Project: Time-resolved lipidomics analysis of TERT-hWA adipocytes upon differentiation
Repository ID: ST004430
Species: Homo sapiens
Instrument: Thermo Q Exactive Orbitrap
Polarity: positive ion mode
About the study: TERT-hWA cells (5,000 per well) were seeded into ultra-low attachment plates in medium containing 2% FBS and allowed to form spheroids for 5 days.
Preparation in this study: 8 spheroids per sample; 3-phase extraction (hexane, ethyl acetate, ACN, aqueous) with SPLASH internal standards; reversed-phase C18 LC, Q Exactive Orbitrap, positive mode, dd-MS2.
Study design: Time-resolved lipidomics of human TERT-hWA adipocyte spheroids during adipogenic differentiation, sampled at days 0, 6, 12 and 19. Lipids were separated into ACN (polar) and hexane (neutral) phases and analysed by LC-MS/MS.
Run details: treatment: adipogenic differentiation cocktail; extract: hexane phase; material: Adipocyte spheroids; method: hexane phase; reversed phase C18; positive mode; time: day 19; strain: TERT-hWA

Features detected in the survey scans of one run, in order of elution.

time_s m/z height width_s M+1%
19 384.857 8.6e3 16 -
22 540.816 1.1e4 29 -
25 609.380 1.1e4 27 -
27 365.346 1.2e4 24 -
30 276.233 1.1e4 32 -
35 587.367 1.3e4 16 -
35 366.264 9.3e3 16 -
46 282.172 2.9e5 11 -
46 326.150 2.8e5 8 -
46 352.898 2.7e5 11 -
46 474.292 2.4e5 8 -
46 340.213 2.2e5 11 -
46 488.873 2.2e5 16 -
46 420.885 2.1e5 11 -
46 257.223 1.5e5 11 -
46 410.857 1.4e5 14 -
46 383.204 1.3e5 16 -
46 342.869 1.2e5 14 -
46 566.889 9.6e4 19 -
49 298.204 2.6e5 14 -
49 310.204 2.5e5 11 -
49 416.286 2.4e5 11 -
49 399.251 2.3e5 11 -
49 306.228 2.2e5 16 -
49 296.189 2.2e5 11 -
49 386.275 2.1e5 8 -
49 340.166 1.9e5 11 -
49 296.170 1.5e5 8 -
49 259.152 1.3e5 11 -
49 270.978 1.2e5 8 -
49 358.223 1.0e5 22 -
49 457.278 8.3e4 8 -
49 408.920 6.2e4 16 -
52 356.192 2.5e5 11 -
52 280.212 2.3e5 16 -
52 260.186 2.3e5 11 -
52 460.311 2.1e5 11 -
52 348.142 2.0e5 14 -
52 326.254 1.9e5 16 -
52 310.186 1.8e5 11 -
